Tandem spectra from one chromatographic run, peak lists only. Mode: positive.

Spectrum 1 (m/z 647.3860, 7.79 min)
**>25%** 102.066	124.080	133.085	144.076	146.093	177.112
**<25%** 117.089	134.088	155.098	166.090	168.106	188.102	221.139	307.111

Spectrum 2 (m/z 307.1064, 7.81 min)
**>25%** 116.016
**<25%** 105.069	112.020	119.085	128.061	129.069	130.065	131.072	144.011	146.096	161.042	162.022	176.053	204.084

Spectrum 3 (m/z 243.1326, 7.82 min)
**>25%** 117.069	240.102
**<25%** 97.027	111.044	115.053	128.061	152.061	153.069	165.070	194.096	222.091	225.078	239.093	241.105

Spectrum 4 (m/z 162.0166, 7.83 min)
**>25%** 115.053	117.069	128.062
**<25%** 103.053	105.068	116.061	118.072	127.055	129.067	131.085	141.069	143.083	144.056	155.059

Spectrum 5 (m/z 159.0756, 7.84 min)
**>25%** 115.053	117.069	128.060
**<25%** 105.069	116.060	116.974	127.051	129.067	133.099	141.071	144.058	145.060	155.058	159.079

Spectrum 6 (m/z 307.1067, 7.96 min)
**>25%** 116.016
**<25%** 105.069	112.020	119.085	128.061	129.069	130.064	131.072	144.011	146.096	161.042	162.022	204.084	307.111

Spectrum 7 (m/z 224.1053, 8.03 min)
**>25%** 149.023
**<25%** 109.009	115.054	121.028	122.033	128.061	129.069	130.076	134.018	135.025	148.034	150.026	191.087	192.089

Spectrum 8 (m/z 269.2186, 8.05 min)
**>25%** 105.033	107.981	151.001	193.097	201.079	220.090
**<25%** 97.972	121.068	128.072	154.037	182.156	195.077	221.049	229.084

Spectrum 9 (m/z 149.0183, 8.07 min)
**>25%** 103.053
**<25%** 95.049	96.052	100.009	104.056	104.960	105.017	105.044	105.068	107.051	121.030	131.050	133.014	147.069

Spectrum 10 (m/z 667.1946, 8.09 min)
**>25%** 102.066	124.080	133.085	146.093	177.112
**<25%** 117.090	131.069	134.089	144.076	155.098	166.091	168.107	188.104	221.139

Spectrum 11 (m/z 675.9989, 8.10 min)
**>25%** 102.066	124.080	133.085	177.112
**<25%** 117.090	131.069	144.076	146.093	155.098	166.090	168.107	188.103	210.117	221.138

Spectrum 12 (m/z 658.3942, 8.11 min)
**>25%** 102.066	124.080	133.085	146.093	177.112
**<25%** 113.058	117.090	131.070	144.077	155.098	166.090	168.107	188.103	221.139

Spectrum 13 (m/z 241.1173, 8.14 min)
**>25%** 107.048	135.043	163.076	165.070	167.085	211.075	212.083	213.089
**<25%** 103.053	105.069	152.061	177.070	183.080	194.072

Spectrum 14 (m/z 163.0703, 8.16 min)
**>25%** 115.054	135.081
**<25%** 96.064	106.049	113.993	114.984	120.058	133.070	134.038	136.081	146.068	151.066	152.062	155.061

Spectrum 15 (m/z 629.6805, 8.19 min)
**>25%** 102.066	124.080	133.085	146.093	177.112
**<25%** 113.059	115.075	117.090	131.069	144.076	155.098	168.107	210.116	221.137

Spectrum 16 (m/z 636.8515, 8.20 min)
**>25%** 102.066	124.080	133.085	146.093	155.098	177.112	221.138
**<25%** 117.091	144.076	166.089	168.107	199.125	243.151	265.164

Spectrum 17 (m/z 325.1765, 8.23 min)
**>25%** 117.069	120.080	325.181
**<25%** 97.027	103.055	115.052	118.070	125.058	131.048	134.976	152.946	166.087	309.979	310.160

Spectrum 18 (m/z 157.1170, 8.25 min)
**>25%** 115.054	127.055	128.061	129.068	152.063	153.069	154.077	155.060	155.086
**<25%** 102.044	103.051	116.001	116.057	116.973

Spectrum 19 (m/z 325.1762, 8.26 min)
**>25%** 117.069	120.080	325.181
**<25%** 103.052	115.054	118.072	121.082	131.085	152.946	166.086	198.221	199.227	287.053	310.157

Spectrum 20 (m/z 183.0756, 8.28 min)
**>25%** 115.053	128.061	129.068	152.062	153.069	154.076	155.060	155.085	165.070
**<25%** 127.054	156.087	164.062	166.072	181.065

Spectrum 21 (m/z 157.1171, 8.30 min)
**>25%** 115.053	128.061	129.068	153.069	154.076	155.060	155.085
**<25%** 95.048	116.061	127.054	131.048	151.052	152.062	155.129

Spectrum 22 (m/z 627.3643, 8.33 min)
**>25%** 102.066	124.080	133.085	177.112
**<25%** 99.079	117.090	144.076	146.093	155.087	166.090	183.080	188.103	210.116	221.139

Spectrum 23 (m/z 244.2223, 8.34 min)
**>25%** 107.047	115.054	117.069	120.080	129.070	135.045	154.073	155.085	166.077	194.074	198.222	211.074	212.084	213.090

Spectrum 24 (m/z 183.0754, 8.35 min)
**>25%** 115.053	127.054	128.061	129.069	152.062	153.069	154.076	155.060	155.085	165.070
**<25%** 141.069	156.089	164.062	181.065

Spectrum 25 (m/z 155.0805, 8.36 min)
**>25%** 115.054	127.053	128.061	129.068	152.062	153.069
**<25%** 102.045	105.044	116.058	126.045	130.072	141.070	145.064	151.053

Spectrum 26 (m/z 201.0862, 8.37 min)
**>25%** 115.053	117.069	128.061	129.069	153.069	154.077	155.060	155.085
**<25%** 116.060	127.053	141.069	143.085	156.088	165.070

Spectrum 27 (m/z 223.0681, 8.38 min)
**>25%** 115.054	129.068	141.069	153.068	165.073	166.077	167.086	181.103	189.071	190.075	191.086	192.091
**<25%** 128.063	154.073

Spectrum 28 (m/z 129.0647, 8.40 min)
**>25%** 102.046	103.051	105.044	115.053	126.046	127.051	129.067
**<25%** 96.052	104.062	111.114	116.062	127.076

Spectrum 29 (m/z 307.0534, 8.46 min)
**>25%** 106.064	118.064	135.091
**<25%** 95.084	116.020	119.068	120.083	134.955	136.094	136.974	155.085	183.081	203.153	248.175

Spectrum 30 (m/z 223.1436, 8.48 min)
**>25%** 110.998	123.025	131.085	141.070	155.085	181.098	189.068	190.078	191.085	192.090
**<25%** 131.032	138.014	149.019	223.145

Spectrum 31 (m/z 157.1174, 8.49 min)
**>25%** 115.053	127.052	128.061	129.070	152.062	153.068	155.083
**<25%** 102.046	109.012	117.059	118.998	121.030	154.089	155.059

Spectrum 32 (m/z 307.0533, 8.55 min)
**>25%** 106.064	117.068	118.063	135.090	136.975	209.116	230.063
**<25%** 105.070	115.055	128.061	130.062	135.026	170.954	223.178

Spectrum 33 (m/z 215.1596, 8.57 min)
**>25%** 98.060	105.067	115.053	117.071	127.054	128.061	129.069	130.990	138.129	139.053	141.949	153.067	191.085	192.092

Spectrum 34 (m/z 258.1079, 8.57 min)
**>25%** 115.054	117.069	254.081
**<25%** 101.949	111.042	118.071	127.054	128.062	129.070	131.083	157.064	158.067	226.087	255.086

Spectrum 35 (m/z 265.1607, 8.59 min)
**>25%** 107.048	117.068	191.084	192.095	193.096	202.075	248.202
**<25%** 97.969	101.002	102.047	118.073	157.204	178.074	210.913

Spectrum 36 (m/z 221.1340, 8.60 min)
**>25%** 134.955	149.024	191.084	192.095
**<25%** 95.088	102.930	105.069	106.045	109.063	115.054	116.057	121.024	142.042	190.077

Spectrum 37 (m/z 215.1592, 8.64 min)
**>25%** 191.086
**<25%** 98.059	108.983	117.070	121.101	129.066	132.994	134.955	135.050	152.026	154.073	189.070	190.082	200.107

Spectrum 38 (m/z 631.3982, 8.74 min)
**>25%** 102.066	124.080	133.085	177.112
**<25%** 99.079	117.090	144.076	146.093	155.098	166.090	168.106	188.103	221.138	327.196

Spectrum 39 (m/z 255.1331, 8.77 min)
**>25%** 107.048	135.043	152.061	165.070	167.085	213.091
**<25%** 103.053	121.028	123.043	166.076	176.062	177.069	195.080	214.094

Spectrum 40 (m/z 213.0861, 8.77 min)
**>25%** 103.053	107.048	135.044	152.062	165.069
**<25%** 115.055	128.061	129.068	153.066	166.076	167.085	176.062	177.069	213.089

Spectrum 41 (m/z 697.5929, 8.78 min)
**>25%** 99.079	102.066	124.080	133.085	146.094	177.112	221.138	695.000	697.600
**<25%** 155.098	166.090	190.119	265.165	694.798

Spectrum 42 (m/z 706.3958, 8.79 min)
**>25%** 102.065	124.080	133.086	146.094	155.098	157.122	168.107	177.112
**<25%** 99.079	117.090	190.120	199.125	221.139	265.165

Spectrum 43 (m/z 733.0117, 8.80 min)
**>25%** 102.067	124.080	131.068	133.085	146.093	166.089	177.111	733.013
**<25%** 117.090	144.075	155.099	157.123	168.106	221.140

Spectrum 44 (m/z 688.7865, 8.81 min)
**>25%** 117.090	133.085	146.093	155.098	177.111	221.137
**<25%** 99.080	124.080	144.076	168.105	190.119	255.137	265.164	686.191

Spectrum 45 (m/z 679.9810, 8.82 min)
**>25%** 124.080	133.085	146.093	177.113	199.124	221.137
**<25%** 99.079	102.066	155.099	157.122	168.107	255.137	665.878	678.387

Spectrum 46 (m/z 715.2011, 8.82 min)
**>25%** 124.080	133.085	146.094	155.098	177.112	221.138	243.152
**<25%** 99.080	102.066	117.090	168.107	188.104	199.125	309.192

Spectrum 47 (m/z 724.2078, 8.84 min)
**>25%** 102.067	124.080	133.085	177.113
**<25%** 99.078	117.090	144.078	146.093	157.122	168.106	199.125	236.151	721.816	722.580

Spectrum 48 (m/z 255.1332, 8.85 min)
**>25%** 107.048	135.043	152.062	167.085	213.090
**<25%** 103.053	121.028	123.043	136.047	165.070	166.077	177.070	195.080	214.094

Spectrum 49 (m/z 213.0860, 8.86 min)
**>25%** 107.049	135.044	152.061	165.070
**<25%** 98.059	103.054	105.044	108.051	151.055	153.065	154.073	166.075	167.086	177.071

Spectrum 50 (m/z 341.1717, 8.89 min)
**>25%** 97.098	134.955	136.021	154.078	155.083	187.006	203.084	205.020	220.088	240.234	266.061	284.073	287.057	301.068

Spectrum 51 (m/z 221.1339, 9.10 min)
**>25%** 134.956	191.085	192.091
**<25%** 107.058	111.008	115.052	115.952	116.046	117.068	136.099	137.061	148.031	189.070	190.080

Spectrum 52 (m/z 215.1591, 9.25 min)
**>25%** 107.048	115.053	152.063	165.070	167.087	170.094	176.062	191.084
**<25%** 98.060	109.024	135.043	141.068	143.085	166.076

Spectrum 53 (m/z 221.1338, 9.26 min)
**>25%** 134.954	189.070	190.077	191.085
**<25%** 118.062	118.944	129.944	131.969	149.025	163.043	165.070	167.036	181.066	205.098

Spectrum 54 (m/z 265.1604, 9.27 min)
**>25%** 107.048	135.044	152.062	167.085	213.090
**<25%** 103.053	109.027	121.028	129.069	143.085	165.069	166.078	177.070	195.081

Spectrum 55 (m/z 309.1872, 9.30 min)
**>25%** 129.069	130.077	135.026
**<25%** 97.009	109.010	115.053	123.026	128.061	131.081	134.018	147.026	148.033	161.042	163.057

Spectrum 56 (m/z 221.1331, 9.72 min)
**>25%** 103.053	115.053	117.065	128.059	129.068	134.955	141.068	165.069	189.070	191.085	192.093
**<25%** 131.089	134.977	155.060

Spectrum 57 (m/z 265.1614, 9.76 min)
**>25%** 162.959	186.034	191.086	192.093	204.090	220.087
**<25%** 98.973	116.981	116.996	132.004	136.028	156.089	169.049	202.073

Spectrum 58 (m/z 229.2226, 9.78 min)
**>25%** 172.206
**<25%** 99.115	100.930	103.037	109.007	113.131	128.950	168.076	170.185	173.209	181.099	184.095	191.088	202.077

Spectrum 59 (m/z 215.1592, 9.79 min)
**>25%** 98.058	117.069	128.058	131.086	191.086
**<25%** 101.025	114.091	115.052	129.068	138.963	155.079	158.905	161.888	184.154

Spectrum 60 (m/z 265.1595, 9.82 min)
**>25%** 108.016	115.054	118.920	120.082	136.930	191.086	192.092	202.076
**<25%** 98.059	109.062	124.075	154.940	176.967	219.076

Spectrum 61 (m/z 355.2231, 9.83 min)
**>25%** 355.227
**<25%** 100.080	130.083	136.929	153.131	157.103	170.128	171.106	183.082	192.959	196.901	197.128	205.102	338.190

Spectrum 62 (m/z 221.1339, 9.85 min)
**>25%** 115.053	117.068	128.062	129.071	130.075	131.084	141.069	143.082	157.101	165.072	190.079	191.086
**<25%** 192.091	204.090

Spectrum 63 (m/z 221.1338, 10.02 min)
**>25%** 166.074	190.075	191.084	192.094
**<25%** 97.989	106.073	110.047	121.098	122.084	134.959	135.044	165.069	189.071	204.093

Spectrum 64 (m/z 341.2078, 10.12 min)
**>25%** 341.211
**<25%** 98.985	119.085	121.050	134.954	134.979	166.991	187.006	193.095	196.042	203.086	220.087	277.211	326.187

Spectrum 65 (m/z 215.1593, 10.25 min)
**>25%** 98.059	191.084
**<25%** 102.091	116.051	126.001	127.084	130.040	140.146	142.051	143.063	154.071	172.087	185.065	192.091

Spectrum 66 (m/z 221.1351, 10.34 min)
**>25%** 121.067	134.953	189.072	191.086	192.091
**<25%** 115.054	117.068	121.007	128.932	129.070	152.952	178.074	202.079	219.079

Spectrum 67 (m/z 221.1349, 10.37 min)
**>25%** 191.085
**<25%** 104.928	114.947	115.052	127.056	131.091	134.956	154.953	163.036	165.030	179.086	189.067	190.077	192.090

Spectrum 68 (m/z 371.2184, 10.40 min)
**>25%** 371.224
**<25%** 101.002	110.060	129.054	136.976	143.122	171.111	173.062	175.031	196.066	214.984	229.022	260.197	281.209

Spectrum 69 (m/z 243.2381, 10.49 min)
**>25%** 98.063	98.983	120.080	128.061	154.073	168.927	186.223	202.076
**<25%** 97.064	107.070	142.041	153.893	165.984	175.030

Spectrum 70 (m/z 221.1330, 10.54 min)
**>25%** 162.947	189.068	191.085	192.094
**<25%** 103.056	122.082	126.972	127.982	141.070	161.100	174.125	190.077	191.004	193.093

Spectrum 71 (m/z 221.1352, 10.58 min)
**>25%** 165.057	191.086	192.091
**<25%** 115.052	122.064	123.052	135.957	146.060	161.092	173.057	202.076	203.084	207.033	209.082

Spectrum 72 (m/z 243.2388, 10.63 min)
**>25%** 120.080	154.073	186.221	187.225	200.236
**<25%** 95.084	98.057	103.049	105.071	115.054	123.022	128.063	143.087	144.067

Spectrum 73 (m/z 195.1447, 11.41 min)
**>25%** 98.059	124.111	191.090
**<25%** 96.019	103.006	107.050	110.060	119.045	135.051	137.090	138.104	148.099	152.133	176.104

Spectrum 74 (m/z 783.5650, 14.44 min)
**>25%** 393.297	413.266
**<25%** 117.090	133.085	144.076	166.089	175.035	188.103	281.171	301.141	394.301	395.303	414.269	415.272

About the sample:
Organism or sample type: Photorhabdus or Xenorhabdus
Acquired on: impact
Preparation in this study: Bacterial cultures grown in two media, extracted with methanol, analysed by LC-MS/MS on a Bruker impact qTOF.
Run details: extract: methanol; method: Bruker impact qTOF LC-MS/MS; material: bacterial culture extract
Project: PhotoXeno Thai screen
MassIVE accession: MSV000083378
